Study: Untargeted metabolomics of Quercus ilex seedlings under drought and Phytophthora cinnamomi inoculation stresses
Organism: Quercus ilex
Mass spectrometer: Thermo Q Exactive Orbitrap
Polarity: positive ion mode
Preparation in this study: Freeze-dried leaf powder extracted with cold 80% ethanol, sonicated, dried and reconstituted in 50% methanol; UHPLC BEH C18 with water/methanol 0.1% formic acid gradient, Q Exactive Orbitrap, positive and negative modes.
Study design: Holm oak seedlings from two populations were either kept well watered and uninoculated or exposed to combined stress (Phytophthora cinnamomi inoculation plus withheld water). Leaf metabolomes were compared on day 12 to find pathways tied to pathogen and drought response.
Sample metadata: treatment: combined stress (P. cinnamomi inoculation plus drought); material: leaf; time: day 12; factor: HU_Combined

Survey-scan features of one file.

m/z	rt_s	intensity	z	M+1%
389.1589	399	2.3e6	1	27
491.3195	399	2.1e6	1	25
359.1482	399	3.6e6	1	24
333.1902	399	3.1e6	1	17
395.7929	399	2.5e6	2	45
361.1639	399	2.2e6	1	22
844.5868	399	1.6e6	1	46
249.1457	399	8.8e6	1	13
179.1427	399	5.3e6	-	-
193.0856	399	3.5e6	1	12
609.2297	399	3.0e6	1	31
171.1376	399	2.6e6	1	11
350.2167	399	2.4e6	1	17
272.2215	399	1.4e6	-	-
137.1322	400	4.9e6	1	12
195.1351	400	2.9e6	1	10
611.2454	400	3.5e6	1	39
441.2087	400	3.0e6	1	23
167.0699	400	2.8e6	1	10
455.1878	400	2.7e6	1	22
445.1825	400	2.6e6	1	26
211.0964	400	2.0e6	-	-
545.2558	400	1.0e7	1	28
399.2709	400	6.3e6	1	21
172.9782	400	2.0e6	-	-
251.1612	401	3.5e6	1	16
379.3046	401	3.7e6	1	23
561.2297	401	3.6e6	1	28
835.3130	401	2.2e6	1	46
601.2821	401	1.4e6	1	34
211.1688	401	5.7e6	1	16
607.2136	401	4.2e6	1	32
371.1479	401	1.4e6	-	-
487.2140	401	1.3e6	-	-
233.1507	402	5.8e6	1	19
265.1404	402	1.7e6	-	-
254.2109	402	7.9e6	1	17
228.1267	402	6.3e6	2	27
325.1317	402	3.9e6	1	14
123.0801	402	3.7e6	-	-
175.1477	402	3.4e6	-	-
577.2243	402	3.1e6	1	33
332.1995	402	2.8e6	2	61
277.1279	402	2.7e6	1	20
308.0699	402	2.4e6	-	-
354.1503	402	1.8e6	2	45
309.1541	402	1.7e6	-	-
317.0721	402	1.5e6	-	-
326.1169	402	1.3e6	-	-
439.2809	402	1.2e7	1	32
147.1165	402	6.2e6	1	12
122.0723	402	5.2e6	1	9
105.0696	402	4.7e6	-	-
399.2369	402	4.6e6	1	19
237.1843	402	3.9e6	1	16
117.0696	402	3.2e6	-	-
219.1737	402	3.1e6	1	17
107.0488	402	2.4e6	-	-
523.1776	402	1.9e6	1	29
115.0539	402	1.7e6	-	-
91.0538	402	1.4e6	-	-
421.2187	403	3.5e6	1	28
340.0961	403	3.4e6	1	19
236.1671	403	2.5e6	-	-
311.0780	403	2.3e6	-	-
299.1224	403	1.7e6	-	-
543.2400	403	5.8e6	1	29
473.2347	403	2.3e6	-	-
200.1640	403	1.3e6	-	-
165.1270	403	6.4e6	1	12
537.1930	403	1.3e6	-	-
423.2344	404	4.5e6	1	25
505.2034	404	1.6e6	1	26
237.1479	404	2.5e6	1	21
501.2296	404	1.8e6	-	-
270.2057	404	1.5e6	-	-
609.2509	404	1.5e6	1	33
350.2166	404	1.5e6	-	-
221.1896	404	1.4e6	-	-
249.1456	404	7.6e6	-	-
553.1880	404	4.8e6	1	28
203.1791	404	4.1e6	1	16
391.1719	404	3.2e6	1	21
547.3442	404	2.3e6	1	32
189.1270	404	1.7e6	-	-
356.1753	404	1.5e6	-	-
573.2510	405	1.9e6	1	28
273.0751	405	1.6e6	-	-
227.1636	405	2.5e6	1	16
229.1195	406	8.9e6	1	14
151.1114	406	7.1e6	1	10
575.2088	406	2.3e6	1	31
341.1377	406	1.6e6	1	27
125.0958	406	1.3e6	-	-
677.2402	406	1.3e6	1	37
547.2146	406	2.5e6	1	25
464.3085	406	1.9e6	1	26
835.3131	406	2.5e6	1	53
137.0594	406	1.6e6	-	-
419.3148	406	1.6e6	1	26
441.2967	406	1.5e6	-	-
529.2610	407	1.7e6	1	29
256.2265	407	7.8e6	1	16
397.1839	407	1.6e6	1	18
249.1246	407	1.4e6	-	-
529.2247	407	1.4e6	1	22
253.1769	407	1.2e7	1	15
401.2865	407	1.1e7	1	23
421.3304	407	5.9e6	1	27
443.3124	407	5.5e6	1	31
295.1212	407	3.5e6	1	15
151.1478	407	2.4e6	-	-
327.1477	407	1.4e6	-	-
251.0853	407	4.7e6	2	26
507.1827	407	3.2e6	1	28
545.2559	408	8.8e6	1	27
315.0705	408	2.2e6	1	16
480.2430	408	5.5e6	1	23
158.1536	408	2.7e6	-	-
689.4922	408	1.5e6	1	36
523.2740	408	2.9e6	1	26
540.3012	408	2.1e6	1	35
334.2589	408	2.0e6	2	44
476.3278	409	4.1e6	-	-
475.2164	409	2.6e6	1	25
492.2429	409	2.5e6	1	28
595.1436	409	2.3e6	1	32
479.7987	409	1.8e6	1	44
922.7042	409	1.4e6	1	43
486.8627	409	1.4e6	3	74
480.3008	410	1.7e6	2	45
481.3022	410	1.6e6	2	60
505.2046	410	1.5e6	1	28
377.1588	410	4.3e6	1	24
475.8711	410	1.4e6	2	58
523.2167	410	1.4e6	1	26
540.2430	410	9.1e6	1	29
163.0750	410	7.5e6	1	11
325.1275	410	3.5e6	1	18
525.3621	411	1.6e6	1	30
235.1663	411	5.2e6	-	-
497.1984	412	7.6e6	1	27
537.1934	412	3.2e6	1	28
129.0543	412	2.5e6	-	-
547.3442	412	1.8e6	1	28
207.0987	412	2.0e6	-	-
413.2138	413	1.6e6	1	20
593.2557	413	9.5e6	1	31
244.1903	413	6.0e6	1	15
588.3004	413	3.2e6	1	32
571.2737	413	1.8e6	1	27
305.1140	413	1.6e6	2	38
493.2060	413	1.5e6	1	30
533.1281	413	1.4e6	1	27
397.1849	413	1.3e6	1	23
563.2112	413	1.3e6	1	31
272.2215	413	4.6e6	1	17
131.0489	413	4.6e6	1	11
295.1875	413	2.0e6	1	17
291.1198	413	1.9e6	-	-
441.2088	413	1.9e6	1	19
317.1379	413	1.6e6	1	21
585.1931	413	1.5e6	1	26
167.1427	413	1.5e6	-	-
515.1879	413	1.0e7	1	29
415.1955	413	2.2e6	1	21
233.1168	413	2.2e6	1	16
163.1114	413	1.8e6	-	-
283.1536	413	1.7e6	-	-
641.2556	414	4.5e6	1	33
510.2325	414	3.5e6	1	31
423.2346	414	2.1e6	1	22
604.4033	414	1.5e6	1	32
433.2061	414	1.2e7	1	22
450.2326	414	7.9e6	1	21
236.0801	414	4.4e6	2	26
149.0958	415	5.0e6	1	11
521.1621	415	4.7e6	1	27
539.2090	415	1.3e6	1	24
231.1351	415	2.9e6	1	16
543.2402	416	5.4e6	1	24
267.1562	416	3.1e6	1	16
226.1797	416	2.2e6	1	15
107.0853	417	5.4e6	1	9
581.2557	417	3.5e6	1	32
454.1812	417	1.4e6	-	-
153.1271	417	1.3e7	1	11
351.1408	417	6.1e6	1	19
255.0899	417	5.5e6	1	12
129.0543	417	2.4e6	-	-
543.2194	417	1.5e6	1	30
221.1532	417	4.3e6	1	16
243.1351	417	2.3e6	1	13
545.3285	418	3.5e6	1	30
497.1985	418	3.3e6	1	22
441.2087	418	2.3e6	1	21
145.0856	418	2.3e6	-	-
717.2717	418	1.6e6	1	41
516.2431	419	3.5e6	1	27
243.0880	419	3.4e6	2	24
546.2537	419	2.2e6	1	31
683.2662	419	2.1e6	1	34
335.1330	419	2.1e6	1	16
349.1487	419	1.8e6	-	-
251.1614	419	1.3e7	1	13
193.1584	419	8.2e6	1	14
246.2059	419	1.8e6	-	-
274.2372	419	1.4e6	-	-
485.1984	419	3.9e6	1	23
175.1478	419	3.7e6	1	14
481.2037	419	2.8e6	1	24
699.3551	420	1.4e6	1	41
508.2381	420	3.1e6	1	24
513.1934	420	9.7e6	1	25
643.3291	420	1.6e6	1	43
1040.7441	421	5.7e6	1	69
528.8582	421	2.9e6	2	64
189.1270	421	1.6e6	-	-
501.2305	421	1.8e6	1	25
93.0697	421	2.7e6	-	-
277.1771	421	1.7e6	-	-
237.1845	421	1.5e6	1	19
287.1162	422	1.1e7	1	13
171.1376	422	9.7e6	1	11
275.1763	422	6.1e6	2	28
425.2203	422	5.3e6	1	21
270.0544	422	2.7e6	-	-
190.1110	422	2.3e6	-	-
273.1005	422	2.1e6	-	-
105.0697	422	1.7e6	-	-
279.0565	422	1.5e6	-	-
95.0853	422	1.5e6	-	-
211.1689	422	8.5e6	1	16
439.2295	422	6.4e6	1	25
273.0627	422	2.8e6	1	11
271.1386	422	2.2e6	1	15
233.1507	422	4.5e6	1	15
291.1198	422	1.6e6	-	-
553.2246	423	4.3e6	1	24
477.2322	423	3.0e6	1	26
129.0543	423	2.2e6	-	-
641.2557	423	2.1e6	1	35
98.9840	423	1.2e7	-	-
499.2141	423	1.0e7	1	23
523.2141	423	4.2e6	1	28
139.1115	423	1.5e6	-	-
581.2559	423	1.6e6	1	30
217.0831	423	1.4e6	-	-
237.1456	424	5.3e6	1	13
215.1638	424	3.3e6	1	13
265.1405	424	1.8e6	1	16
466.2640	424	5.2e6	1	23
539.2818	424	3.8e6	1	31
483.2193	424	3.4e6	1	22
226.1797	424	3.2e6	1	15
137.1322	424	2.0e6	-	-
461.2373	424	1.7e6	1	21
254.2110	424	3.8e6	1	17
363.3099	424	3.6e6	1	23
317.1954	424	1.4e6	-	-
543.2404	425	1.1e7	1	25
221.1533	426	4.5e6	1	14
243.1352	426	2.1e6	1	15
423.2346	426	1.4e6	1	26
351.1409	427	8.4e6	1	17
401.2867	427	4.6e6	1	22
129.0543	427	2.2e6	-	-
191.1038	428	1.4e6	-	-
223.1299	428	1.3e6	-	-
399.2711	429	5.1e6	1	23
214.0892	429	2.1e6	1	11
251.1612	429	1.4e6	-	-
649.2820	429	5.3e6	1	33
619.2716	429	1.3e7	1	33
480.2432	429	4.4e6	1	22
614.3162	429	4.2e6	1	33
433.2062	429	3.6e6	1	20
415.1956	429	3.0e6	1	20
597.2894	429	2.4e6	1	33
318.1220	429	2.3e6	2	35
397.1850	429	2.3e6	1	22
295.1876	429	2.2e6	1	18
251.0854	429	1.8e6	2	26
545.2566	429	1.5e6	1	29
227.1638	430	2.0e6	-	-
267.1563	430	5.3e6	1	14
363.3099	431	3.1e6	1	22
441.2452	431	4.0e6	1	26
439.2295	431	2.1e6	1	23
464.2483	432	5.6e6	1	24
311.1484	432	1.2e7	1	18
447.2217	432	1.1e7	1	23
243.0880	432	4.4e6	2	28
149.0958	432	2.7e6	1	12
193.1584	433	3.6e6	1	15
175.1478	433	4.6e6	1	16
543.2402	434	7.9e6	1	29
545.3286	434	3.4e6	1	30
485.1984	435	1.1e7	1	23
137.1322	435	5.6e6	1	12
533.1895	435	3.7e6	1	25
265.1042	435	2.7e6	1	14
183.1376	435	2.4e6	1	13
223.1300	435	4.8e6	1	12
295.1019	435	3.0e6	1	12
480.2431	435	1.8e6	1	23
449.2378	435	1.6e6	1	20
165.1271	435	1.4e6	-	-
537.2661	435	6.8e6	1	30
547.3444	435	4.4e6	1	29
317.1954	435	2.3e6	1	20
439.1931	435	2.2e6	1	23
357.2605	435	1.9e6	1	21
221.1532	436	6.2e6	1	15
399.2710	436	4.1e6	1	24
243.1351	436	2.3e6	1	17
244.0958	436	1.7e6	2	25
147.1165	436	1.3e6	-	-
293.1355	436	7.3e6	1	15
351.1408	436	6.2e6	1	20
279.1562	436	2.2e6	1	14
271.1535	436	1.9e6	1	18
253.1430	436	3.3e6	1	15
235.1326	436	1.3e6	-	-
193.1196	437	4.5e6	1	11
109.1010	437	3.4e6	1	11
187.1325	437	3.1e6	1	12
169.1220	437	2.4e6	1	12
135.0802	437	1.9e6	-	-
177.1634	437	1.3e6	-	-
209.1144	437	7.7e6	1	11
383.2761	437	1.1e7	1	22
525.2298	437	3.4e6	1	26
267.1926	437	2.3e6	1	13
237.1482	437	1.8e6	-	-
423.2346	437	1.6e6	1	27
575.2815	437	1.3e6	1	29
123.0438	437	7.3e6	1	9
224.1278	437	2.6e6	1	11
575.2456	437	2.2e6	1	33
105.0333	437	1.5e6	-	-
543.2403	438	9.6e6	1	27
239.2001	438	1.4e6	-	-
223.1688	439	1.3e6	-	-
279.1926	439	1.3e6	1	16
679.3289	439	2.0e6	1	39
327.1585	439	4.8e6	1	21
345.1691	439	3.5e6	1	22
362.1955	439	3.5e6	1	21
265.1042	439	2.2e6	1	14
137.0594	439	1.6e6	-	-
252.1569	439	1.4e6	-	-
441.2452	440	2.5e6	1	26
644.9507	441	1.7e6	2	72
357.2606	441	1.8e6	1	19
555.2768	442	2.7e6	1	29
147.1166	442	1.3e6	-	-
525.2299	442	4.7e6	1	27
203.1792	442	3.3e6	1	17
237.1845	442	2.9e6	1	16
259.1665	442	1.8e6	1	16
515.2245	443	1.7e6	-	-
449.2375	443	2.4e6	1	26
193.1196	443	1.5e6	-	-
361.2943	443	1.5e6	1	21
343.2838	444	4.3e6	1	21
363.3099	444	3.0e6	-	-
307.2627	444	1.6e6	1	22
385.2919	444	9.3e6	1	23
637.1544	444	2.9e6	1	36
659.1362	444	2.7e6	1	35
545.2350	444	1.9e6	1	30
244.0958	444	1.8e6	2	24
466.2640	444	3.6e6	1	24
129.0543	445	2.2e6	-	-
317.1954	445	2.1e6	1	18
572.2694	445	1.6e6	1	30
507.2211	445	1.6e6	1	32
223.1689	445	1.4e6	1	17
339.1774	445	1.3e6	-	-
577.2246	445	1.2e7	1	29
251.1614	445	9.0e6	1	13
213.1457	445	4.6e6	1	11
193.1584	445	3.1e6	1	15
211.1689	445	2.9e6	1	16
175.1478	445	1.9e6	1	15
279.1926	446	3.5e6	1	16
257.2106	446	1.3e6	1	17
231.1351	446	3.5e6	1	13
291.1198	447	1.6e6	1	15
125.9860	447	6.4e6	-	-
439.1930	447	6.0e6	1	26
177.1634	448	5.3e6	1	14
195.1740	448	3.0e6	1	14
423.2345	448	1.5e6	1	25
238.1773	448	3.1e6	1	13
701.4925	448	2.8e6	2	94
216.1954	448	2.0e6	1	11
679.5106	448	1.4e6	2	77
690.5015	448	1.3e6	2	67
